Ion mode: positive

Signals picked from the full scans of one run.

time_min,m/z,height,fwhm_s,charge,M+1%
11.97,327.251,1.8e1,5,-,-
11.97,158.006,1.0e1,4,-,-
11.99,261.224,2.0e1,5,-,-
11.99,580.307,2.0e1,4,-,-
12.00,139.989,4.4e1,8,-,-
12.00,393.330,2.5e1,3,-,-
12.00,533.362,2.0e1,5,-,-
12.00,243.894,1.2e1,5,-,-
12.00,144.989,6.1e0,5,-,-
12.01,143.964,3.0e1,10,-,-
12.01,485.389,2.3e1,4,-,-
12.01,113.020,1.7e1,6,-,-
12.02,437.363,2.0e1,16,-,-
12.02,441.358,2.2e1,8,-,-
12.02,620.450,8.1e0,4,-,-
12.03,597.316,2.3e1,5,-,-
12.03,529.415,1.7e1,5,-,-
12.03,367.339,1.7e1,5,-,-
12.04,277.186,3.4e1,6,-,-
12.04,297.153,1.2e1,4,-,-
12.04,101.012,1.0e1,6,-,-
12.05,402.293,2.7e1,3,-,-
12.06,158.968,5.3e1,5,-,-
12.06,115.966,2.5e1,4,-,-
12.06,426.376,6.1e0,3,-,-
12.07,277.191,3.2e1,6,-,-
12.07,185.996,6.1e0,6,-,-
12.08,489.338,4.0e1,5,-,-
12.08,393.330,3.0e1,4,-,-
12.08,411.357,2.2e1,7,-,-
12.08,616.479,7.1e0,4,-,-
12.08,137.977,6.6e0,5,-,-
12.08,437.346,1.4e1,5,-,-
12.08,100.010,1.3e1,6,-,-
12.08,276.637,8.1e0,4,-,-
12.09,128.953,2.2e1,3,-,-
12.10,349.297,4.2e1,6,-,-
12.10,291.262,3.1e1,8,-,-
12.10,580.300,2.2e1,8,-,-
12.10,113.017,1.9e1,9,-,-
12.10,532.382,1.6e1,6,-,-
12.10,144.991,8.1e0,4,-,-
12.11,616.479,7.1e0,4,-,-
12.13,572.438,2.2e1,6,-,-
12.13,425.365,1.4e1,6,-,-
12.13,371.283,4.5e1,10,-,-
12.13,469.395,1.4e1,2,-,-
12.13,537.358,9.1e0,8,-,-
12.13,144.991,8.1e0,4,-,-
12.13,547.393,7.1e0,6,-,-
12.14,141.964,4.2e1,3,-,-
12.14,340.378,8.1e0,6,-,-
12.15,141.000,2.2e1,3,-,-
12.15,428.344,6.1e0,4,-,-
12.16,433.243,3.8e1,15,-,-
12.16,393.322,2.4e1,4,-,-
12.16,322.301,1.9e1,6,-,-
12.16,397.353,1.7e1,3,-,-
12.16,446.336,1.5e1,6,-,-
12.16,117.960,1.1e1,7,-,-
12.17,112.520,2.4e1,8,-,-
12.17,459.341,1.9e1,5,-,-
12.18,313.249,3.4e1,4,-,-
12.18,115.967,2.2e1,7,-,-
12.19,441.362,1.8e1,3,-,-
12.21,143.962,2.8e1,6,-,-
12.21,425.366,1.5e1,3,-,-
12.21,100.017,8.1e0,3,-,-
12.22,130.964,1.3e1,4,-,-
12.23,101.509,7.1e0,14,-,-
12.23,140.955,7.1e0,7,-,-
12.24,394.354,1.9e1,7,-,-
12.24,449.288,1.3e1,7,-,-
12.24,295.226,7.1e0,4,-,-
12.24,111.523,4.2e1,32,-,-
12.25,101.013,7.1e0,6,-,-
12.26,580.304,1.3e1,4,-,-
12.27,138.978,7.1e0,3,-,-
12.28,140.954,1.0e1,4,-,-
12.29,112.518,1.9e1,11,-,-
12.29,128.958,1.9e1,6,-,-
12.30,142.996,9.1e0,6,-,-
12.30,498.363,3.2e1,4,-,-
12.30,327.254,1.6e1,6,-,-
12.30,117.965,1.0e1,5,-,-
12.32,243.890,1.7e1,4,-,-
12.33,241.895,2.9e1,5,-,-
12.34,100.017,1.2e1,5,-,-
12.34,488.345,8.1e0,4,-,-
12.35,336.312,1.1e1,3,-,-
12.35,144.988,1.0e1,6,-,-
12.35,108.966,6.1e0,3,-,-
12.35,141.966,5.1e1,2,-,-
12.35,556.444,1.9e1,9,-,-
12.36,100.510,4.3e1,32,-,-
12.37,184.986,3.7e1,5,-,-
12.37,154.992,1.4e1,5,-,-
12.38,480.317,5.1e1,6,-,-
12.38,512.418,1.9e1,3,-,-
12.38,154.967,1.2e1,9,-,-
12.39,142.994,1.3e1,3,-,-
12.40,165.989,1.6e1,6,-,-
12.40,644.535,6.1e0,4,-,-
12.40,433.252,2.7e1,4,-,-
12.40,600.482,1.8e1,8,-,-
12.41,184.991,4.8e1,9,-,-
12.41,125.974,1.2e1,7,-,-
12.41,507.298,7.1e0,4,-,-
12.42,128.959,1.6e1,4,-,-
12.42,101.507,7.1e0,5,-,-
12.43,540.455,8.1e0,2,-,-
12.43,289.642,7.1e0,5,-,-
12.45,115.968,2.5e1,5,-,-
12.45,113.017,1.9e1,9,-,-
12.48,101.072,1.1e1,11,-,-
12.49,125.965,1.4e1,12,-,-
12.49,101.017,8.1e0,4,-,-
12.50,512.428,3.7e1,5,-,-
12.50,517.375,2.2e1,6,-,-
12.50,243.895,1.7e1,3,-,-
12.50,165.993,1.6e1,6,-,-
12.50,111.983,9.5e0,5,-,-
12.50,144.984,8.7e0,3,-,-
12.51,137.968,1.0e1,5,-,-
12.51,113.965,2.9e1,8,-,-
12.51,101.508,8.1e0,3,-,-
12.52,412.214,8.1e0,4,-,-
12.53,112.517,2.2e1,9,-,-
12.53,158.003,6.1e0,7,-,-
12.54,102.135,7.1e0,3,-,-
12.55,113.019,2.4e1,3,-,-
12.56,158.968,4.4e1,5,-,-
12.56,113.969,3.4e1,9,-,-
12.56,114.015,6.1e0,4,-,-
12.57,154.986,2.1e1,4,-,-
12.57,561.404,1.4e1,5,-,-
12.57,139.992,5.2e1,43,-,-
12.57,158.008,1.0e1,5,-,-
12.58,149.029,2.1e1,6,-,-
12.58,433.245,1.5e1,6,-,-
12.59,143.961,3.0e1,8,-,-
12.60,468.393,3.9e1,8,-,-
12.60,512.421,3.4e1,15,-,-
12.60,451.367,1.9e1,12,-,-
12.61,137.965,1.3e1,3,-,-
12.62,130.970,1.5e1,8,-,-
12.62,101.075,1.3e1,6,-,-
12.62,149.026,2.6e1,9,-,-
12.62,495.398,1.3e1,6,-,-
12.62,155.007,8.1e0,4,-,-
12.63,241.892,2.1e1,5,-,-
12.63,101.507,8.5e0,4,-,-
12.63,114.019,7.1e0,5,-,-
12.64,438.395,1.6e1,5,-,-
12.65,140.996,2.8e1,18,-,-
12.65,385.293,1.4e1,5,-,-
12.65,142.995,1.2e1,5,-,-
12.66,439.390,6.1e0,5,-,-
12.67,523.357,4.5e1,4,-,-
12.67,469.405,1.4e1,3,-,-
12.68,158.965,4.9e1,9,-,-
12.68,338.271,2.5e1,4,-,-
12.68,489.260,2.0e1,3,-,-
12.68,407.353,1.7e1,4,-,-
12.68,101.511,7.1e0,8,-,-
12.69,139.992,5.1e1,5,-,-
12.69,473.349,4.4e1,8,-,-
12.69,430.334,2.1e1,6,-,-
12.69,567.199,6.1e0,4,-,-
12.70,335.262,1.7e1,5,-,-
12.71,113.966,3.2e1,21,-,-
12.71,182.973,2.8e1,7,-,-
12.71,156.990,1.2e1,7,-,-
12.71,109.022,7.1e0,3,-,-
12.72,468.391,4.0e1,5,-,-
12.72,100.011,1.7e1,20,-,-
12.72,531.268,1.6e1,8,-,-
12.72,339.284,8.1e0,4,-,-
12.73,184.990,4.9e1,28,-,-
12.73,140.996,3.0e1,6,-,-
12.73,141.961,3.0e1,8,-,-
12.73,113.972,2.7e1,4,-,-
12.73,509.285,4.3e1,6,-,-
12.73,473.342,4.3e1,5,-,-
12.73,155.968,7.1e0,3,-,-
12.75,101.072,1.3e1,5,-,-
12.75,438.388,1.2e1,5,-,-
12.75,138.975,9.4e0,3,-,-
12.76,509.293,4.5e1,12,-,-
12.76,130.964,1.2e1,9,-,-
12.76,156.986,8.1e0,4,-,-
12.77,407.335,2.8e1,5,-,-
12.77,335.269,1.5e1,4,-,-
12.77,101.506,1.0e1,6,-,-
12.77,130.973,1.0e1,4,-,-
12.77,130.011,6.1e0,5,-,-
12.79,407.344,2.6e1,6,-,-
12.79,115.969,2.5e1,8,-,-
12.79,282.913,7.2e0,5,-,-
12.82,128.955,1.5e1,12,-,-
